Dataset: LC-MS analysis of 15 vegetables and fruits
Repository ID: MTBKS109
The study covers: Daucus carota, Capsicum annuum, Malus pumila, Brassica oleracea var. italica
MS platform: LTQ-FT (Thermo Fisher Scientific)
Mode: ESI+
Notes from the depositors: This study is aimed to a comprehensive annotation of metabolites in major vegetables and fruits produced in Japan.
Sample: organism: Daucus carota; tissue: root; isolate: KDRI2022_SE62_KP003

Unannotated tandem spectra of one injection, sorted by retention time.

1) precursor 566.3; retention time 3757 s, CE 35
273.2 (13), 274.1 (16), 275.1 (15), 316.1 (13), 401.2 (20), 402.2 (11), 404.2 (16), 419.2 (34), 420.3 (20), 437.1 (19), 473.3 (19), 474.2 (12), 548.2 (93), 549.2 (100)

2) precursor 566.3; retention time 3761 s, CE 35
178.9 (8), 273.1 (10), 274.1 (6), 275.2 (12), 316.2 (14), 327.1 (6), 401.2 (21), 404.4 (16), 419.2 (34), 437.2 (20), 473.2 (16), 491.3 (10), 547.6 (8), 548.2 (100)

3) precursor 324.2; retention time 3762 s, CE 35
212.0 (3), 268.1 (100)

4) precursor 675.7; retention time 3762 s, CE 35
511.4 (53), 545.0 (32), 552.1 (72), 580.1 (32), 588.4 (27), 617.4 (45), 630.4 (35), 631.9 (75), 651.1 (31), 657.3 (79), 659.7 (65), 663.1 (100), 666.3 (27), 667.4 (42)

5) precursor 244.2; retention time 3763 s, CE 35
226.1 (100)

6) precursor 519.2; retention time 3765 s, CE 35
163.1 (3), 185.0 (3), 321.1 (4), 381.1 (100)

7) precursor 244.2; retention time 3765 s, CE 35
226.1 (100)

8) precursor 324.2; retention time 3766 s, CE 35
212.0 (4), 268.1 (100)

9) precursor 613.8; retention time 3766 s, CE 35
237.2 (23), 369.4 (37), 370.5 (43), 410.6 (17), 481.5 (16), 493.4 (21), 497.5 (30), 517.5 (18), 567.8 (35), 572.1 (17), 573.4 (18), 588.6 (23), 593.1 (19), 595.5 (100)

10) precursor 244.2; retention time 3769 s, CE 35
226.1 (100)

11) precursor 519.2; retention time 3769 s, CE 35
163.0 (3), 381.1 (100)

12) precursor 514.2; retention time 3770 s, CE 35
239.0 (37), 262.3 (42), 319.0 (32), 329.2 (38), 331.0 (45), 365.4 (33), 386.7 (44), 408.2 (51), 415.5 (27), 440.6 (38), 447.0 (29), 454.5 (64), 468.9 (33), 495.9 (100)

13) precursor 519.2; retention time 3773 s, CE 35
185.0 (5), 381.2 (100)

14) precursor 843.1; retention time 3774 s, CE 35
363.9 (45), 419.9 (37), 510.3 (24), 649.4 (87), 650.7 (31), 675.3 (35), 684.3 (46), 688.4 (44), 691.8 (72), 695.5 (18), 743.8 (19), 771.2 (21), 815.7 (35), 824.1 (100)

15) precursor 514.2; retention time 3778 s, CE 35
183.0 (18), 213.7 (33), 240.0 (46), 365.4 (15), 367.2 (28), 382.0 (24), 405.0 (15), 441.3 (22), 454.2 (48), 466.1 (16), 493.2 (15), 494.6 (39), 496.5 (100), 497.4 (18)

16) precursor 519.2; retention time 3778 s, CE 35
163.0 (3), 184.9 (5), 322.1 (4), 381.1 (41), 382.1 (100), 502.3 (5)

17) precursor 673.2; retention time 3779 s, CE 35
239.1 (49), 263.2 (51), 413.5 (52), 484.9 (100), 515.5 (48), 567.0 (59), 576.9 (50), 604.7 (97), 612.6 (63), 613.8 (68), 644.2 (45), 654.4 (85), 655.3 (55), 661.1 (53)

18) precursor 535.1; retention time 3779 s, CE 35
162.8 (3), 259.2 (6), 270.9 (4), 283.0 (6), 292.0 (5), 337.2 (6), 355.2 (5), 397.1 (100), 417.1 (3), 419.1 (4), 437.4 (5), 505.1 (5), 516.3 (4), 517.1 (5)

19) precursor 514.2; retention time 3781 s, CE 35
322.2 (48), 363.0 (33), 384.6 (54), 385.2 (85), 393.1 (43), 400.3 (51), 412.8 (37), 421.4 (39), 441.3 (36), 452.0 (39), 470.1 (69), 478.3 (36), 495.7 (100), 496.4 (61)

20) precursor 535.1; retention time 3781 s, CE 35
162.9 (7), 271.1 (4), 341.6 (4), 353.4 (3), 355.2 (6), 397.1 (100), 457.8 (5), 471.0 (3), 475.0 (8), 489.3 (4), 505.3 (5), 511.3 (6), 517.3 (9), 518.3 (5)

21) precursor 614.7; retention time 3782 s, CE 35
365.0 (40), 397.1 (25), 443.4 (25), 469.1 (21), 487.0 (30), 525.2 (16), 537.2 (26), 541.1 (26), 555.6 (27), 564.4 (20), 568.2 (27), 582.4 (37), 594.3 (26), 596.3 (100)

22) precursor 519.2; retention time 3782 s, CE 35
163.0 (4), 186.1 (3), 381.1 (42), 382.1 (100)

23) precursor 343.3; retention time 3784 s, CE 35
307.3 (3), 325.2 (100)

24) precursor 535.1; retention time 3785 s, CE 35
200.9 (4), 311.2 (8), 325.2 (4), 355.2 (9), 363.3 (3), 397.1 (100), 475.1 (3), 477.8 (8), 488.6 (3), 489.7 (5), 502.9 (4), 516.6 (9), 517.4 (18), 520.0 (3)

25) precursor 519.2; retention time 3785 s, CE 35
186.0 (4), 381.1 (33), 382.1 (100), 502.3 (4)

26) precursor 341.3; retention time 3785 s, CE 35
121.0 (4), 135.0 (3), 175.0 (3), 247.2 (6), 271.1 (6), 305.1 (3), 309.2 (3), 311.0 (4), 323.2 (100)

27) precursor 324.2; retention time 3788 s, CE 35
212.0 (3), 268.1 (100)

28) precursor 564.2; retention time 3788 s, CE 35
291.2 (100), 314.2 (6), 316.2 (15), 342.0 (21), 345.2 (9), 383.3 (12), 417.1 (57), 418.0 (7), 435.3 (69), 471.2 (6), 489.0 (18), 528.3 (7), 546.2 (46), 547.2 (7)

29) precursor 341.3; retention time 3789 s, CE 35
121.0 (4), 137.0 (5), 161.0 (3), 217.2 (3), 247.3 (4), 271.1 (6), 305.2 (3), 311.2 (4), 323.2 (100)

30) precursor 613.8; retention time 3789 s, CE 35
219.1 (26), 305.9 (13), 349.1 (15), 458.6 (14), 495.3 (19), 542.5 (20), 550.9 (29), 555.3 (26), 567.7 (16), 577.0 (16), 579.3 (13), 593.0 (56), 595.2 (100), 596.1 (54)

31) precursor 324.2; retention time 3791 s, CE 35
212.1 (4), 268.1 (100)

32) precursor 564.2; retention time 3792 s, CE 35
259.0 (6), 291.1 (100), 314.1 (9), 316.2 (7), 332.3 (6), 342.2 (16), 345.4 (12), 417.2 (43), 418.4 (5), 435.3 (68), 471.1 (8), 489.1 (17), 545.8 (10), 546.4 (49)

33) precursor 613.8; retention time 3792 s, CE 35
342.8 (48), 353.3 (50), 452.3 (54), 467.2 (74), 470.0 (59), 485.1 (51), 495.4 (60), 553.4 (100), 556.4 (47), 573.0 (65), 581.3 (83), 595.3 (82), 596.2 (56), 604.6 (51)

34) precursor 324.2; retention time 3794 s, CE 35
268.1 (100)

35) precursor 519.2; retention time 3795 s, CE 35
185.1 (4), 381.1 (100)

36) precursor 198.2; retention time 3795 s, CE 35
68.8 (40), 80.9 (41), 82.9 (100), 85.9 (24), 93.0 (29), 94.9 (39), 97.0 (71), 99.9 (37), 106.9 (52), 111.0 (33), 114.0 (24), 120.9 (53), 125.0 (22), 180.0 (28)

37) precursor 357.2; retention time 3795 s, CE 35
297.1 (4), 321.3 (10), 339.2 (100)

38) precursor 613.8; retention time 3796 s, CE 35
394.9 (27), 399.5 (44), 410.0 (25), 465.9 (28), 508.5 (24), 525.5 (46), 533.6 (43), 551.4 (33), 555.1 (30), 565.1 (29), 567.5 (25), 594.7 (47), 595.3 (100), 596.2 (53)

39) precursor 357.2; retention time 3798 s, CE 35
315.7 (3), 321.2 (12), 339.3 (100)

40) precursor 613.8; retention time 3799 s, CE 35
291.3 (61), 307.1 (55), 323.1 (38), 341.0 (40), 423.4 (43), 452.8 (38), 512.7 (52), 523.1 (30), 555.4 (51), 568.2 (29), 572.6 (74), 586.8 (63), 595.2 (100), 596.1 (38)

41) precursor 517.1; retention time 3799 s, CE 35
297.2 (30), 323.2 (48), 325.2 (30), 337.1 (46), 339.1 (48), 355.1 (33), 443.2 (35), 456.4 (76), 458.4 (73), 481.2 (32), 499.2 (100), 500.3 (30), 507.3 (30), 508.4 (33)

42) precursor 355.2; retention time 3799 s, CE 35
163.0 (3), 243.1 (4), 266.9 (4), 313.7 (21), 319.1 (3), 337.2 (100)

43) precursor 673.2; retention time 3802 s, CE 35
196.0 (14), 267.0 (32), 281.3 (22), 339.2 (13), 485.3 (15), 493.1 (34), 497.7 (29), 537.5 (12), 565.9 (29), 590.5 (25), 626.9 (31), 634.5 (14), 645.9 (51), 655.2 (100)

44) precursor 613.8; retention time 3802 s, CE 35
304.5 (18), 307.2 (14), 360.9 (30), 365.5 (15), 408.8 (17), 483.4 (26), 485.3 (19), 519.5 (32), 533.6 (24), 543.7 (16), 570.1 (17), 577.0 (26), 586.6 (16), 595.2 (100)

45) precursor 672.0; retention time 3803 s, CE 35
311.3 (26), 374.1 (30), 483.4 (43), 504.6 (26), 577.3 (25), 598.9 (78), 625.7 (42), 627.3 (53), 632.1 (31), 642.0 (57), 649.0 (74), 652.9 (100), 653.9 (34), 655.7 (38)

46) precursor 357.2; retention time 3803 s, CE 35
245.1 (5), 321.1 (8), 339.2 (100)

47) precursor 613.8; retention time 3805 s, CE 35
239.1 (24), 356.2 (17), 434.0 (19), 513.7 (15), 519.4 (25), 527.7 (19), 539.5 (25), 553.4 (43), 559.0 (16), 566.9 (15), 578.0 (65), 595.3 (100), 596.3 (62), 597.4 (20)

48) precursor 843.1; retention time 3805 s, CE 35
271.2 (22), 356.9 (24), 480.0 (20), 507.3 (36), 513.3 (26), 521.4 (29), 619.8 (79), 647.1 (18), 675.0 (22), 677.0 (24), 786.3 (25), 793.5 (17), 797.1 (20), 825.7 (100)

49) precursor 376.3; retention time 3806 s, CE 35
187.2 (9), 291.4 (13), 313.2 (23), 316.4 (10), 327.1 (21), 332.2 (15), 333.2 (10), 334.8 (24), 340.6 (21), 341.4 (27), 345.2 (11), 358.3 (100), 359.2 (67), 367.9 (9)

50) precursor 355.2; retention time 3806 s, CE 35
163.1 (5), 297.1 (4), 313.7 (23), 319.1 (4), 331.4 (4), 337.1 (100)

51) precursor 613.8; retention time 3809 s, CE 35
235.2 (21), 365.2 (44), 367.4 (38), 435.1 (33), 439.5 (25), 452.4 (25), 525.6 (25), 533.5 (41), 539.3 (26), 553.5 (32), 557.4 (24), 595.8 (100), 596.6 (38), 597.5 (20)

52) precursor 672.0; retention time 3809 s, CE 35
413.4 (36), 425.1 (71), 499.3 (37), 527.5 (52), 534.6 (55), 562.3 (68), 563.8 (53), 584.2 (54), 591.0 (100), 614.2 (41), 625.5 (44), 633.5 (47), 653.2 (93), 654.2 (65)

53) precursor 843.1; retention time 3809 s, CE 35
338.1 (10), 339.2 (24), 386.1 (40), 525.2 (11), 528.2 (11), 570.8 (12), 628.1 (37), 672.5 (25), 681.3 (25), 705.4 (14), 728.7 (100), 779.5 (24), 824.5 (57), 826.3 (36)

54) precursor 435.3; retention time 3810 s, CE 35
263.3 (11), 287.0 (11), 307.3 (7), 337.3 (55), 351.2 (9), 361.1 (11), 372.1 (32), 377.4 (16), 389.6 (14), 391.5 (9), 399.1 (20), 404.2 (8), 417.0 (100), 425.6 (7)

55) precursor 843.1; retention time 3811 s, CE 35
468.5 (28), 498.4 (14), 587.1 (32), 591.4 (39), 674.9 (36), 704.6 (83), 755.3 (36), 757.8 (100), 782.1 (55), 784.9 (26), 823.8 (20), 825.3 (19), 826.3 (22)

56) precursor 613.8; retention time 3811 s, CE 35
188.0 (27), 253.2 (29), 277.3 (28), 307.4 (33), 370.5 (26), 373.2 (34), 433.2 (36), 443.2 (33), 474.0 (26), 525.5 (26), 533.0 (29), 552.0 (37), 567.6 (32), 595.2 (100)

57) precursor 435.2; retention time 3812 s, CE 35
216.2 (8), 245.3 (13), 263.3 (16), 287.2 (15), 301.1 (9), 321.1 (12), 337.3 (54), 361.0 (9), 389.2 (45), 390.1 (18), 399.3 (20), 416.3 (12), 417.1 (100), 420.1 (9)

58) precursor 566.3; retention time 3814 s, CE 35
259.3 (7), 274.0 (6), 275.3 (5), 291.1 (8), 293.1 (100), 419.2 (34), 420.4 (5), 437.2 (38), 473.3 (5), 491.2 (25), 547.6 (5), 548.3 (29)

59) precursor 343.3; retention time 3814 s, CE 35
307.2 (3), 325.2 (100)

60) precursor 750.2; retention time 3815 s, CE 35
357.1 (31), 404.5 (49), 413.2 (27), 472.1 (26), 571.7 (43), 612.3 (37), 617.2 (59), 638.4 (40), 690.3 (33), 703.3 (96), 710.6 (100), 717.9 (46), 731.2 (27), 732.3 (74)

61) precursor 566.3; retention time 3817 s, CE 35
259.2 (11), 291.2 (9), 293.2 (100), 419.3 (33), 420.2 (4), 437.1 (34), 473.3 (4), 491.2 (21), 548.2 (28)

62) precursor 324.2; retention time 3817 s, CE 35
268.1 (100)

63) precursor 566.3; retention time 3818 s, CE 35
259.1 (4), 274.0 (5), 291.2 (5), 293.1 (100), 294.1 (32), 419.3 (18), 420.2 (15), 437.2 (20), 438.2 (11), 491.3 (9), 492.4 (9), 548.2 (14), 549.3 (14)

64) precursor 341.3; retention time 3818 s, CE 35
325.2 (100)

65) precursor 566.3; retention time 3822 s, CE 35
259.2 (10), 291.1 (7), 293.2 (100), 419.2 (37), 420.2 (4), 437.2 (30), 491.2 (18), 548.2 (24)

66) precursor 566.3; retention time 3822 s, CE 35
259.1 (5), 274.1 (5), 291.1 (5), 293.1 (100), 294.2 (18), 419.2 (20), 420.2 (9), 437.2 (24), 438.3 (6), 491.2 (11), 492.3 (4), 548.3 (15), 549.3 (7)

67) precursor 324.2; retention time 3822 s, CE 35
212.1 (3), 268.1 (100)

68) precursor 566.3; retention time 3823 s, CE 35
259.3 (7), 293.2 (71), 294.2 (100), 295.2 (71), 389.3 (7), 420.2 (22), 421.2 (33), 437.3 (10), 438.3 (29), 439.3 (34), 492.2 (9), 493.3 (15), 549.5 (16), 550.2 (19)

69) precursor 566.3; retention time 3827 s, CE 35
259.1 (6), 274.1 (5), 291.2 (5), 293.1 (100), 294.1 (19), 419.2 (20), 420.2 (10), 437.2 (24), 438.3 (7), 491.2 (11), 492.2 (4), 548.2 (14), 549.2 (8)

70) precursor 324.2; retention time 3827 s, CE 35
212.0 (4), 268.1 (100)

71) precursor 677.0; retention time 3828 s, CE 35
343.9 (24), 476.0 (43), 501.5 (33), 530.4 (20), 546.3 (19), 573.8 (24), 581.2 (21), 597.4 (64), 602.6 (28), 617.7 (23), 631.0 (39), 639.8 (24), 640.9 (100), 658.8 (64)

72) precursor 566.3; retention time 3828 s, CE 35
259.1 (7), 293.2 (60), 294.2 (100), 295.3 (49), 419.4 (11), 420.4 (15), 421.3 (25), 437.2 (8), 438.2 (21), 439.3 (20), 492.2 (14), 493.3 (12), 549.5 (14), 550.2 (23)

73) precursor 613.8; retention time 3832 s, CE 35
319.4 (39), 352.1 (20), 379.2 (17), 401.6 (44), 515.6 (17), 517.6 (18), 533.5 (20), 551.9 (22), 553.6 (17), 567.2 (17), 567.8 (28), 570.3 (17), 583.7 (16), 595.3 (100)

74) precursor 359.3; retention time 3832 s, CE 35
137.1 (5), 167.0 (4), 247.3 (4), 251.4 (5), 271.1 (6), 313.0 (5), 315.1 (4), 323.3 (27), 341.2 (100)

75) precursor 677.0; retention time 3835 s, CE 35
281.1 (25), 339.3 (22), 455.5 (45), 487.4 (23), 538.3 (35), 557.3 (29), 581.8 (22), 631.2 (27), 632.3 (26), 640.9 (26), 647.7 (45), 658.2 (98), 659.1 (100), 667.8 (25)

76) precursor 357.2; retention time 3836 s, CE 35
315.8 (4), 321.2 (10), 339.3 (100)

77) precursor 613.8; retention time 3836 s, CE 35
232.5 (23), 311.9 (16), 357.1 (19), 439.4 (18), 467.1 (21), 527.3 (34), 557.0 (35), 560.0 (19), 570.1 (34), 593.4 (30), 594.9 (20), 595.9 (100), 604.8 (41), 613.6 (39)

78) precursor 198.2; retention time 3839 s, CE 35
68.9 (60), 81.0 (48), 83.0 (100), 92.9 (42), 94.9 (59), 96.9 (86), 100.0 (40), 106.9 (76), 111.0 (49), 114.0 (41), 121.0 (67), 128.0 (36), 163.0 (24), 180.1 (50)

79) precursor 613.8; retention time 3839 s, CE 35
293.0 (26), 315.1 (41), 320.3 (30), 425.5 (28), 427.1 (41), 439.0 (32), 454.2 (27), 485.3 (29), 509.2 (33), 524.7 (50), 544.8 (27), 577.0 (54), 593.6 (37), 594.9 (100)

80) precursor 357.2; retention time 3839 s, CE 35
245.2 (4), 263.3 (6), 283.1 (3), 321.2 (9), 339.3 (100)

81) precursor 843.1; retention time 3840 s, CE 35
382.1 (38), 420.9 (100), 469.4 (12), 593.2 (6), 599.2 (11), 695.3 (12), 739.3 (6), 785.7 (23), 793.2 (52), 806.9 (60), 808.4 (19), 813.4 (30), 824.0 (18), 825.0 (15)

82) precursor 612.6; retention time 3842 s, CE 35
268.2 (34), 311.4 (29), 395.6 (26), 424.7 (59), 465.1 (88), 482.2 (58), 483.3 (33), 503.2 (29), 580.2 (100), 582.9 (34), 593.7 (97), 594.5 (93), 595.4 (40), 608.0 (35)

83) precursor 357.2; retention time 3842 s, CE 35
209.0 (3), 245.2 (4), 321.2 (7), 339.2 (100)

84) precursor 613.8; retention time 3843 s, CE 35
253.1 (43), 254.0 (26), 291.2 (21), 309.1 (35), 353.4 (22), 379.9 (18), 382.1 (22), 385.0 (35), 433.0 (32), 467.3 (22), 513.1 (18), 523.0 (20), 595.3 (100), 596.0 (49)

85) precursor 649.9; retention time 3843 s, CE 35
264.1 (40), 307.8 (35), 385.8 (42), 443.3 (33), 457.1 (29), 470.5 (44), 491.2 (45), 562.0 (29), 585.9 (37), 605.5 (100), 613.6 (50), 631.2 (52), 632.1 (37), 633.9 (30)

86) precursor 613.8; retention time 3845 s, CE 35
278.0 (37), 404.1 (38), 484.4 (62), 490.5 (44), 498.4 (46), 527.5 (51), 533.4 (52), 549.5 (38), 560.0 (38), 567.3 (41), 578.0 (50), 595.3 (100), 596.3 (72), 597.2 (41)

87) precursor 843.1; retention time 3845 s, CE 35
419.1 (40), 546.3 (100), 630.4 (38), 637.6 (20), 640.8 (72), 682.3 (20), 713.5 (19), 743.9 (48), 782.9 (100), 799.6 (60), 804.7 (30), 806.9 (43), 819.8 (19), 825.4 (30)

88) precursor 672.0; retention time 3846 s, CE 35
307.1 (76), 399.2 (54), 479.0 (56), 491.2 (73), 503.3 (44), 510.6 (61), 524.6 (37), 564.8 (38), 613.6 (63), 651.9 (42), 653.4 (64), 654.5 (60), 656.3 (53), 662.5 (100)

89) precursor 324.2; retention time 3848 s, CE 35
212.1 (3), 268.1 (100)

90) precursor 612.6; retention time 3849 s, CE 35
355.4 (30), 357.2 (31), 367.3 (43), 451.3 (58), 461.6 (68), 483.2 (51), 487.1 (24), 551.2 (30), 566.1 (30), 573.4 (32), 594.1 (100), 595.1 (44), 599.3 (45), 604.2 (26)

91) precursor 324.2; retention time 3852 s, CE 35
212.0 (3), 268.1 (100)
